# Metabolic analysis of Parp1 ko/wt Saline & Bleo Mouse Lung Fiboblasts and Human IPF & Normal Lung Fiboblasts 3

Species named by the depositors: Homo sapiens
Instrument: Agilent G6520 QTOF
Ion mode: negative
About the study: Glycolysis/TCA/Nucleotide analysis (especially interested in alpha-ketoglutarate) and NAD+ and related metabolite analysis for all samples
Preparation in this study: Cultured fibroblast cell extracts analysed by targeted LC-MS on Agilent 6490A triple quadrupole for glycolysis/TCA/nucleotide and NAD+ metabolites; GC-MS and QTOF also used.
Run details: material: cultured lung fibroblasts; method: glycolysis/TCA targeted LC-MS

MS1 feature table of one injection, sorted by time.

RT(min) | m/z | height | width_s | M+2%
31.54 | 725.523 | 4.5e2 | 13 | -
31.56 | 174.989 | 8.0e2 | 10 | -
31.56 | 195.034 | 5.7e2 | 9 | -
31.56 | 692.973 | 4.6e2 | 10 | -
31.58 | 209.067 | 9.9e2 | 17 | -
31.58 | 1007.986 | 7.7e2 | 9 | -
31.58 | 257.923 | 6.0e2 | 22 | -
31.58 | 757.982 | 5.8e2 | 24 | -
31.58 | 867.003 | 4.7e2 | 25 | -
31.59 | 274.048 | 7.6e2 | 20 | -
31.61 | 271.156 | 7.3e2 | 5 | -
31.61 | 469.944 | 5.0e2 | 22 | -
31.61 | 276.933 | 4.8e2 | 9 | -
31.61 | 305.244 | 4.5e2 | 15 | -
31.63 | 262.060 | 6.7e2 | 13 | -
31.64 | 253.214 | 1.1e3 | 10 | -
31.64 | 314.907 | 7.1e2 | 18 | -
31.64 | 357.929 | 5.3e2 | 14 | -
31.64 | 113.020 | 4.8e2 | 12 | -
31.66 | 994.036 | 5.4e2 | 16 | -
31.68 | 116.970 | 9.8e2 | 89 | -
31.68 | 1034.993 | 6.9e2 | 48 | -
31.68 | 388.817 | 5.6e2 | 21 | -
31.68 | 223.023 | 5.0e2 | 20 | -
31.69 | 380.992 | 4.9e2 | 24 | -
31.69 | 481.966 | 4.8e2 | 9 | -
31.71 | 715.969 | 7.3e2 | 19 | -
31.71 | 176.991 | 6.6e2 | 5 | -
31.71 | 387.016 | 6.5e2 | 9 | -
31.71 | 209.063 | 6.2e2 | 11 | -
31.71 | 249.975 | 5.8e2 | 20 | -
31.71 | 593.973 | 5.5e2 | 33 | -
31.71 | 982.383 | 5.0e2 | 9 | -
31.71 | 303.228 | 4.7e2 | 9 | -
31.73 | 325.017 | 6.3e2 | 10 | -
31.74 | 174.955 | 9.4e2 | 32 | -
31.76 | 183.004 | 5.8e2 | 21 | -
31.76 | 271.153 | 5.5e2 | 20 | -
31.76 | 250.038 | 4.7e2 | 20 | -
31.76 | 1043.039 | 4.5e2 | 8 | -
